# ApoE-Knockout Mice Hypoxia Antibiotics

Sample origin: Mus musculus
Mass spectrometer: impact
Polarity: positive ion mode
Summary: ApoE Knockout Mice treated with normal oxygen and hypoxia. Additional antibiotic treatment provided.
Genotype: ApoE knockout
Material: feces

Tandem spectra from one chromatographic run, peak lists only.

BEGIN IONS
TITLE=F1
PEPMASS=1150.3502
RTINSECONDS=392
146.982 94
184.074 999
185.075 58
599.504 63
723.490 70
758.563 40
760.585 143
761.587 45
780.554 53
782.565 226
783.567 80
END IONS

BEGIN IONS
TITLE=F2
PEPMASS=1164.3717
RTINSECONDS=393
146.982 181
184.074 999
185.076 71
198.087 42
599.500 77
723.494 169
724.492 43
749.507 55
760.576 100
761.585 54
780.544 48
782.564 303
783.563 252
784.575 71
786.608 58
787.602 65
808.587 99
809.588 74
END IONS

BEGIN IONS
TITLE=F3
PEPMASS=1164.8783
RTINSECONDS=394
86.097 54
146.983 188
184.073 999
185.076 94
198.090 68
599.498 50
600.504 43
723.495 117
724.498 74
749.511 51
760.578 141
761.587 86
780.551 88
781.550 64
782.567 384
783.569 152
784.576 41
786.600 107
808.580 120
809.586 84
810.587 44
END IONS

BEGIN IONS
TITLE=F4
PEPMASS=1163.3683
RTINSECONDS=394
86.099 66
146.981 210
184.074 999
185.076 106
599.501 58
721.480 57
722.482 40
723.494 119
724.501 130
760.581 150
761.582 92
780.553 147
781.555 74
782.565 420
783.572 180
784.573 99
786.602 107
808.593 115
809.590 72
END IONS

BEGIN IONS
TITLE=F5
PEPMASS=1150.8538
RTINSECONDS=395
146.983 152
184.074 999
185.076 94
599.503 59
721.477 78
723.490 127
758.572 46
760.584 193
761.588 110
780.552 98
781.556 48
782.567 316
783.572 167
END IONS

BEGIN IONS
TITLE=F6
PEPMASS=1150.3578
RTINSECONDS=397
146.982 111
184.074 999
185.076 61
597.483 43
599.499 54
723.490 64
724.496 63
758.571 72
760.583 196
761.586 91
780.548 92
781.553 51
782.566 282
783.569 135
784.568 44
END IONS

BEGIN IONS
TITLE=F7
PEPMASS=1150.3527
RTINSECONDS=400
146.982 73
184.073 999
185.076 63
599.498 49
723.496 99
758.569 83
760.580 205
761.588 88
780.550 89
782.566 267
783.571 110
END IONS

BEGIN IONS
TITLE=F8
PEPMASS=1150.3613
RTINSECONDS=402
146.982 103
184.073 999
185.077 80
599.498 65
723.494 91
724.498 44
758.567 53
760.582 161
761.583 82
780.550 94
781.552 68
782.565 234
783.570 120
784.575 61
END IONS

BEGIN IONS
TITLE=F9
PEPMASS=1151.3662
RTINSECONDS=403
146.982 99
184.073 999
185.076 55
599.503 62
721.475 63
723.494 75
724.496 41
758.569 56
760.583 149
761.590 87
780.549 68
781.554 42
782.570 220
783.571 82
END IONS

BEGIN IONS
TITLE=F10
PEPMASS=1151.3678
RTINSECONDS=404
146.982 79
184.073 999
185.077 86
599.500 57
723.492 78
758.569 77
759.571 47
760.583 149
761.586 120
780.551 80
781.554 57
782.566 233
783.571 96
784.571 68
END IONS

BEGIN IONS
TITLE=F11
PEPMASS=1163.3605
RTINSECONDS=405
86.094 48
146.982 135
148.986 48
184.073 999
185.077 71
577.520 61
597.486 43
599.505 59
721.476 73
723.493 111
724.496 63
760.581 90
761.584 85
780.549 125
781.551 69
782.567 347
783.569 207
786.588 49
808.583 81
END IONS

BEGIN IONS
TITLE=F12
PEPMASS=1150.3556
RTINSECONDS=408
146.982 88
184.073 999
185.074 59
599.501 58
723.492 120
758.566 84
760.586 91
761.588 101
780.551 90
781.548 46
782.565 248
783.565 86
784.578 45
END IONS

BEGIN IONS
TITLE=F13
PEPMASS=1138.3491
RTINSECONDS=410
86.097 58
124.999 52
146.981 52
184.073 999
185.074 46
597.497 84
600.517 47
721.496 41
723.489 41
723.556 66
734.573 63
735.544 52
754.543 51
756.553 80
758.557 69
759.595 58
760.532 63
760.586 135
761.588 112
780.539 72
782.567 159
783.575 109
END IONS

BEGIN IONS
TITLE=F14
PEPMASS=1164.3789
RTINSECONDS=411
86.096 118
104.109 57
146.982 160
184.073 999
575.511 51
599.501 104
600.504 66
723.495 140
724.498 66
758.574 70
760.577 122
780.552 112
781.548 101
782.564 355
783.565 210
784.563 65
785.582 56
786.602 82
787.600 53
808.580 82
809.583 144
810.588 60
END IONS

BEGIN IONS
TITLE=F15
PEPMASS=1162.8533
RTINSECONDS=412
86.097 75
124.999 60
146.982 175
164.992 66
184.074 999
185.078 110
198.088 62
577.514 65
599.501 138
723.493 178
724.488 110
758.564 75
760.577 191
780.552 127
781.551 107
782.566 440
783.564 318
784.558 87
786.595 77
806.551 68
808.577 132
809.579 63
END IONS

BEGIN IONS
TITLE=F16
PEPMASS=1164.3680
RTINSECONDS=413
146.981 126
184.073 999
185.076 49
465.244 46
577.507 42
578.519 42
597.491 51
599.497 113
600.496 40
722.473 40
723.495 168
724.489 102
749.509 43
750.584 41
760.584 107
761.583 76
780.554 135
782.566 260
783.572 237
784.571 59
808.579 74
END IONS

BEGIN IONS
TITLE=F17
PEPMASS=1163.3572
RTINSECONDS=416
146.981 103
164.995 54
184.073 999
185.075 75
577.519 66
599.491 120
600.508 73
721.457 57
723.487 119
758.566 69
760.587 95
761.581 53
762.595 64
774.602 60
780.552 115
781.546 78
782.565 348
783.572 268
784.572 56
786.608 70
787.604 54
808.582 106
END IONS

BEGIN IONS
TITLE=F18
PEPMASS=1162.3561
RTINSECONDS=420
146.982 110
184.073 999
185.075 53
198.091 67
577.521 72
597.489 76
599.501 81
721.465 55
723.495 117
724.500 83
758.567 54
760.580 132
761.584 73
780.553 160
781.569 61
782.563 336
783.567 321
784.571 94
785.571 51
786.608 55
787.621 45
808.572 98
END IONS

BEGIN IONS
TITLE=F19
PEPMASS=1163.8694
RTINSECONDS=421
86.098 62
146.983 312
164.992 98
184.074 999
185.076 154
597.486 66
599.500 104
600.502 66
721.471 71
723.493 215
724.495 158
750.512 73
760.586 106
761.599 71
780.551 191
781.553 108
782.566 461
783.518 92
783.572 227
784.585 76
808.598 73
809.578 63
END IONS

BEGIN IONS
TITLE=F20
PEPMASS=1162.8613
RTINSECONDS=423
125.000 73
146.982 250
184.074 999
185.080 64
577.519 67
597.478 60
599.498 74
600.501 81
721.475 72
722.508 59
723.496 237
724.495 83
759.539 72
760.582 208
761.588 54
774.608 66
780.550 85
781.559 56
782.567 337
783.568 206
784.577 70
788.610 50
END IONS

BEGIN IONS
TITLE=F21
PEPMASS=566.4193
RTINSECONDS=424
189.093 63
197.084 62
202.117 58
205.198 60
215.131 80
217.143 91
228.139 106
230.157 154
258.195 130
270.191 58
278.276 58
282.294 72
284.290 56
286.216 999
287.221 241
300.289 82
373.253 63
382.274 99
400.284 380
401.285 113
428.318 125
563.327 60
END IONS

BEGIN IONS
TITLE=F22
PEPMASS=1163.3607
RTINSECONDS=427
86.094 143
146.981 223
184.073 999
185.079 149
198.089 65
577.515 125
599.499 173
723.494 145
724.491 91
760.590 158
761.593 133
780.547 174
781.570 106
782.564 544
783.565 308
784.579 195
786.602 114
788.614 117
806.566 86
808.584 75
809.575 87
837.359 63
END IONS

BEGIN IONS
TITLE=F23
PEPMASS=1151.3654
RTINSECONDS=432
146.984 144
184.073 999
185.076 85
578.519 42
599.509 72
723.485 91
724.492 82
758.565 60
760.584 300
761.590 96
762.595 67
763.600 60
780.557 80
781.563 58
782.563 256
783.570 95
END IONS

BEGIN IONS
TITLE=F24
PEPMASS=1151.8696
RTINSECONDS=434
86.094 49
146.983 128
184.074 999
185.076 40
599.501 59
723.502 87
724.494 43
760.581 165
761.588 90
780.556 89
782.562 275
783.564 98
784.574 60
END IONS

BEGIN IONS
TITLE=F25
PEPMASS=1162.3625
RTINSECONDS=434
86.093 82
146.982 314
184.072 999
185.077 119
198.090 82
577.496 79
599.505 187
600.504 94
623.503 73
723.488 73
723.498 138
724.486 86
760.591 192
761.592 117
780.543 145
781.540 145
782.564 695
783.567 421
784.581 152
796.588 79
806.563 108
808.589 127
END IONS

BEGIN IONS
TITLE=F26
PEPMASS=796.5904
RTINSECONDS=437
87.098 67
97.101 43
121.104 44
125.000 47
146.982 174
163.961 44
165.095 51
181.214 58
184.073 999
186.071 44
267.268 43
529.829 46
599.507 68
613.515 128
618.496 44
723.475 43
737.475 48
737.520 58
796.580 48
END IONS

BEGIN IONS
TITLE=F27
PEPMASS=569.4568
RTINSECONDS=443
97.099 43
133.103 45
142.069 46
203.141 67
219.175 999
220.180 149
264.269 82
266.287 70
282.281 106
283.285 65
284.295 70
300.277 60
312.320 42
328.276 41
550.558 43
END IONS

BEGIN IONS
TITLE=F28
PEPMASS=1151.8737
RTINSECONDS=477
146.982 117
184.073 999
185.076 82
577.513 47
599.507 57
721.466 46
723.490 110
724.493 54
756.531 40
759.603 45
760.580 204
761.584 106
768.596 43
782.563 265
783.567 167
785.559 58
END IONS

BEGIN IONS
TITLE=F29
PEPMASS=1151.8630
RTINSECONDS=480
104.111 41
146.982 119
184.073 999
185.072 86
599.499 43
723.493 85
760.582 155
761.579 69
762.583 42
781.542 41
782.567 264
783.569 126
784.570 79
END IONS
